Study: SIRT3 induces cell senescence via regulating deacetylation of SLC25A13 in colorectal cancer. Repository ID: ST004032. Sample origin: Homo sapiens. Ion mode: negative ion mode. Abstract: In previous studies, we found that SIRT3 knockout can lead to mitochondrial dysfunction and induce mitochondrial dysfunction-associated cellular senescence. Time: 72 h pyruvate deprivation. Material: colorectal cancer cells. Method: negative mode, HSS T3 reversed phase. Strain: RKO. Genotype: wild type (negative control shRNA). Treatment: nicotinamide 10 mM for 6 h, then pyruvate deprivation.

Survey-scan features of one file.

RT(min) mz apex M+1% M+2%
4.41 214.878 3.6e5 - -
4.46 122.023 1.1e6 - -
4.48 161.044 1.7e6 8 -
4.48 215.867 1.0e6 - -
4.48 89.019 1.9e5 - -
4.49 101.023 1.9e6 - -
4.49 190.070 1.7e6 - -
4.49 131.033 8.6e5 - -
4.53 134.045 1.7e6 - -
4.53 224.825 4.6e5 - -
4.53 435.117 2.6e5 - -
4.53 104.926 1.7e5 - -
4.54 320.071 1.6e5 - -
4.59 257.077 3.9e5 12 -
4.59 340.057 1.8e5 - -
4.61 209.832 5.8e5 - -
4.63 129.017 8.1e5 - -
4.64 101.023 1.9e6 - -
4.66 96.958 9.5e5 - -
4.66 146.964 7.0e5 - -
4.66 197.901 5.7e5 - -
4.71 205.838 1.6e6 - -
4.71 116.927 1.1e6 - -
4.71 225.896 9.1e5 - -
4.71 242.886 2.0e5 - -
4.71 309.855 2.0e5 - -
4.73 232.857 2.1e5 - -
4.73 312.107 1.9e5 - -
4.73 241.898 1.8e5 - -
4.74 134.045 1.8e6 - -
4.74 122.023 1.2e6 - -
4.78 260.022 3.8e5 - -
4.79 125.034 6.3e5 - -
4.83 117.017 1.8e6 - -
4.83 131.033 8.5e5 - -
4.83 119.033 3.4e5 - -
4.83 219.076 1.7e5 - -
4.85 172.060 1.9e5 - -
4.86 243.898 3.8e5 - -
4.88 103.918 6.5e5 - -
